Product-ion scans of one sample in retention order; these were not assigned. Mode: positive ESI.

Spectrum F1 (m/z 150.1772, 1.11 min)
131.0191 100
141.8653 27
131.9969 19
130.0664 18

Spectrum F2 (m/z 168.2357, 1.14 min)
150.0994 100
130.9281 27
148.1469 24
157.9906 23
106.9898 16
151.0838 10
121.0834 4
135.0515 4

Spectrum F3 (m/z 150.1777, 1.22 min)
130.0027 100
130.9952 84
139.5154 45

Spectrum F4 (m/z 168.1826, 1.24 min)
150.1133 100
149.8674 21
151.0843 17
120.9361 15
147.9909 14

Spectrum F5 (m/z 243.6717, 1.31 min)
225.0453 100
183.0414 92
207.0100 50
199.0220 47
165.0342 20
166.9938 14
226.0380 11
186.2074 9
141.0386 9
181.0542 7
211.0247 6
215.1189 6
123.0197 5
179.0798 5
184.0001 5
151.1241 4
201.0624 4
224.0415 4
137.0972 3
133.1359 3
192.9281 3
169.0644 3
149.0258 3
198.0045 2
199.9630 2
207.9720 2

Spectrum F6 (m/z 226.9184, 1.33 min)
169.0237 100
208.9943 24
183.0096 21
177.0059 6
206.9913 6
167.0457 3
197.1035 2
141.0628 2

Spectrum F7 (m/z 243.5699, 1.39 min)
199.0149 100
183.0620 86
225.0289 67
207.0034 55
211.0311 40
181.0252 37
167.0214 34
169.0693 19
165.1220 15
123.0420 10
155.0336 10
179.0468 9
186.1714 8
225.9640 8
215.1111 7
200.0712 6
193.0749 5
137.0760 4
151.0853 4
183.9988 3
141.1515 3
197.0356 3
148.9936 3
182.0477 3
167.9720 3
170.0217 2
201.0820 2
208.0117 2

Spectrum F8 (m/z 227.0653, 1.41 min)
169.0088 100
209.0311 18
183.0266 15
207.0827 5
176.9794 4
167.0804 3
151.0601 2
180.9698 2

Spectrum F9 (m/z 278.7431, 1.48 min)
209.0028 100
157.0757 50
264.0825 49
243.1320 18
208.1059 18
169.9959 15
171.0489 15
209.9665 14
261.1582 10
234.1060 9
259.1728 8
249.1108 8
149.0089 8
258.9993 7
260.8696 6
231.0592 6
260.1208 5
220.9797 5
235.9829 5
235.0965 4
179.0944 4
166.9597 4
222.1050 4
201.9904 4
181.0341 4
232.0470 3
129.9282 3
143.9908 3

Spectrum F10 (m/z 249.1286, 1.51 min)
206.0073 100
230.9303 74
189.0548 59
190.9333 56
205.0868 45
219.0585 44
173.0257 41
162.0508 41
245.8342 37
188.0531 35
229.2331 33
217.9589 28
183.1783 28
120.0429 25
236.0533 25
151.0845 21
219.9974 19
155.0839 18
228.9966 18
164.1770 17
164.9597 17
108.1462 15
201.0538 13

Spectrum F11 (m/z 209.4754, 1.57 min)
191.0447 100
177.0955 71
163.1496 58
123.0499 55
105.1062 44
181.1660 43
167.0962 37
131.0848 28
180.9285 22
190.0844 15
134.9595 13
179.1464 10
165.1466 9
113.0531 9
137.1158 9
184.8647 8

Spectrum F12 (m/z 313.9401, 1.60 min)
296.0973 100
224.1146 32
272.0760 16
297.0750 12
278.1052 12
295.1857 11
109.0876 6
248.1613 6
260.1370 5
170.9468 5
238.8614 5
290.1082 5
277.8528 5
277.0205 5
253.9613 5
257.3220 5
123.0406 5
293.9974 4
192.0815 4
137.0874 4
182.1962 4
257.0623 4
239.1240 3
243.1781 3
309.0847 3
145.0531 3
182.9969 3
311.8158 3

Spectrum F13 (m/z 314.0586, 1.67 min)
296.0850 100
224.0976 38
297.0969 12
272.1646 11
278.1379 11
295.0696 7
225.0243 6
277.0536 6
109.1446 6
204.0217 6
279.2095 5
257.0574 4
247.0842 4
239.1635 4
206.0624 3
294.0526 3
255.1501 3
260.1089 3
238.8501 3
226.0221 3
218.0540 3
268.9888 3
274.9966 3
238.0743 3
248.0165 2
240.2588 2
253.1160 2
298.0064 2

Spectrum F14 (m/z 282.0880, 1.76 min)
265.1837 100
247.1854 88
191.1024 19
149.0612 18
163.1278 17
177.1352 14
263.0823 12
121.0577 11
135.0665 11
123.1357 10
262.0579 9
165.0930 9
151.0507 9
137.1535 9
245.2567 8
153.0965 8
212.1743 8
181.1359 7
109.1269 6
264.0362 6
129.1469 5
221.2460 5
184.1237 5
156.1087 5
253.0125 5
139.1606 5
248.1230 5
266.8130 4

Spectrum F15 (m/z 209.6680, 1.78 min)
190.9644 100
135.0459 84
163.0648 59
122.0044 37
176.9518 32
191.1886 30
191.9619 25
146.9594 20
177.1577 19
148.9908 18
132.8965 17
149.1840 17
168.0212 17
165.0532 13
174.9597 13
137.0843 9

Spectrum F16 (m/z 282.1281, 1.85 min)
247.2346 100
265.2176 71
163.1130 18
177.0854 12
263.2057 10
137.0555 10
149.1183 10
248.2797 10
266.1938 8
135.1460 8
246.1859 8
264.1386 8
245.1337 8
262.0098 7
191.1605 7
121.0730 6
171.0412 6
226.1949 6
151.1022 5
114.1173 5
125.0566 5
205.0958 5
111.1160 5
100.0559 5
263.8863 4
153.0514 4
170.1134 4
107.0653 4

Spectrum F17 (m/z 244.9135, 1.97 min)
186.1758 100
120.0926 76
217.0621 46
198.9745 35
215.0368 34
227.0014 32
210.9647 19
201.1720 19
225.0644 17
167.0457 16
155.1479 15
200.0698 14
182.9727 12
209.0907 12
181.0080 11
152.0280 7
182.2003 7
171.0532 6
185.1480 6
199.1414 6
177.0218 6
211.1121 5
193.0800 5
161.1587 5
173.1691 4
225.9835 4
172.1531 4
226.1887 4

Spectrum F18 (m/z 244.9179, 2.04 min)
186.1904 100
217.0949 73
120.1217 65
215.1734 45
198.9726 37
155.0971 29
225.0011 19
211.0173 18
209.0426 15
201.0739 14
183.0695 14
173.0309 13
216.0292 12
144.0090 11
226.9637 9
226.0889 9
148.9595 8
181.2299 8
227.9593 8
157.0219 7
243.1641 6
151.0674 6
187.2211 6
169.0048 6
170.9988 5
159.0534 5
200.1811 5
223.8657 5

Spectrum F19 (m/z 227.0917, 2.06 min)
182.9908 100
209.0155 49
207.0907 22
167.0495 10
169.0666 9
182.0215 8
181.0341 7
211.9594 6
114.0144 5
183.9905 5
211.0525 5
111.0730 5
212.1548 4
104.9906 4
173.0532 3
185.8030 3
191.9907 3
208.0745 3
137.1775 2
191.1779 2
179.0978 2
152.9595 2
165.2135 2
124.0223 2
141.0577 2

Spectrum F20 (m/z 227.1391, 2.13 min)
183.0150 100
207.0700 42
208.9980 39
167.0341 20
208.0502 13
147.1468 9
168.9752 9
177.0622 9
180.9237 8
211.9594 8
149.0475 7
123.1157 7
178.1154 6
197.0843 6
178.9301 5
164.9756 5
159.0532 4
156.9589 4
144.1777 4
151.0697 3
109.1149 3
186.1781 3
167.9952 3
163.0526 3
103.0220 3
170.9592 3
205.7712 2

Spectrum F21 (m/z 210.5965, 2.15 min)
191.0684 100
163.0456 35
123.0831 34
149.0650 24
105.0956 16
137.0715 15
165.0656 14
181.0663 12
133.1299 10
176.9840 9
109.1156 7
121.0540 7
152.0138 5
132.0843 5
125.0209 3
159.0504 3

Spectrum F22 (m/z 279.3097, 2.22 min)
264.0450 100
157.0682 54
171.0517 39
208.0821 16
121.0737 15
149.0236 13
245.1266 12
145.0315 9
220.0470 9
209.0199 8
261.1755 7
137.0840 7
171.1583 6
265.0242 6
170.1432 5
252.2106 5
241.1093 5
247.9769 5
235.9950 5
172.0313 5
269.1434 5
217.1155 5
260.1159 4
243.0086 4
147.9901 4
158.0516 4
123.0756 4
176.1155 4

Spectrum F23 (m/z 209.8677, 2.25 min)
191.0670 100
123.0120 35
133.1032 28
108.8923 20
166.0845 19
149.0937 15
167.1649 15
193.9590 14
116.9550 12
165.0236 11
177.0842 10
164.0219 10
137.1217 10
136.9276 9
181.1754 8
180.0839 6
162.9867 6
207.8030 6
151.0530 5
125.8337 4

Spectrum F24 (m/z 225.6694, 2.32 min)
207.0241 100
177.0100 59
182.0750 35
206.0786 34
183.0583 28
200.8568 27
150.9570 25
180.0723 22
148.9907 21
109.0530 19
104.0513 17
169.0844 16
192.8657 15
164.0664 15
165.0742 14
179.0240 12
113.0842 10
195.9911 10
166.0243 9
208.1158 8
129.0843 8
162.0945 8
122.9275 8
200.0142 7
167.8969 6
181.0844 6
197.1785 5

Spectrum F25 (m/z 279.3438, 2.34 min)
264.0571 100
157.0885 62
171.0217 47
243.0705 31
265.1564 17
170.0743 15
236.0889 14
177.0957 11
261.8948 11
261.0230 11
208.0456 10
234.1138 10
149.0993 10
184.9004 9
260.2662 9
171.9935 7
200.0848 7
194.1555 7
157.9597 6
186.0479 6
244.1479 5
261.2737 5
209.0376 5
145.0443 5
176.9062 5
172.9882 5
204.1789 5
250.9779 4

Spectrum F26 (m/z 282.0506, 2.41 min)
265.2332 100
247.2314 92
135.1335 25
263.0783 21
177.0861 20
149.0792 18
245.0907 16
163.0871 15
151.1843 13
191.2000 12
123.1371 10
109.0829 10
157.0618 9
111.1485 8
262.1000 8
121.1468 8
265.9974 7
125.0679 7
128.1319 7
221.2493 7
139.0939 7
248.1536 6
218.7721 5
251.1116 5
107.1002 5
239.9306 5
237.0715 5
154.9972 5

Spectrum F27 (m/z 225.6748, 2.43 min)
176.9982 100
207.0047 88
182.0699 39
164.9680 33
201.0237 28
152.1795 26
125.1468 24
192.9568 24
146.9976 21
223.9279 21
169.1068 21
179.1525 20
208.0798 20
134.8977 18
205.9868 17
183.0131 17
167.8976 16
132.8741 14
181.0979 13
195.1151 12
102.8968 10
209.0213 9
118.0848 9
204.9599 8
123.0217 8
139.9601 7

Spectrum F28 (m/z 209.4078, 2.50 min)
190.9898 100
122.0765 55
177.0318 49
181.0012 47
163.0633 39
179.0757 36
165.0984 35
105.0411 31
167.0482 23
135.0220 18
121.1146 13
190.1469 13
188.9281 13
159.0221 12
136.9592 12
131.0222 11
206.9899 10
149.0517 10
122.9286 9
103.1139 8
150.1769 6

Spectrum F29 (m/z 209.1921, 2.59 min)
181.0117 100
177.0050 82
191.0109 78
135.0404 51
162.9917 46
105.0531 39
130.9380 31
165.0077 31
120.9947 31
181.2340 26
158.9316 25
207.0446 24
151.0843 21
149.0755 17
103.0558 16
196.1469 14
123.0824 14
119.0530 12
133.0527 12
140.9611 9
167.0246 9
190.7727 6

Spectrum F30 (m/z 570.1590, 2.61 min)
507.0238 100
551.9690 28
511.9543 23
508.0352 15
506.0362 12
448.9644 8
508.9607 8
552.9701 7
525.0063 5
524.0706 4
513.0049 4
489.0910 4
463.0009 4
551.5247 3
494.8795 3
526.0634 3
431.0050 3
464.0889 3
254.9871 3
436.9793 2
510.6806 2

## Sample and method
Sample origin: Fungi
Instrument: amaZon X
Preparation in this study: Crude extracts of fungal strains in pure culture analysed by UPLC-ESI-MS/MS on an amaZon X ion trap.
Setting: root endosphere isolate
Material: crude extract of pure fungal culture
Method: UPLC-ESI-MS/MS, amaZon X
Title: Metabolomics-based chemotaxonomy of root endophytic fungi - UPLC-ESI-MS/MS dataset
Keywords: Endophytes, Fungi
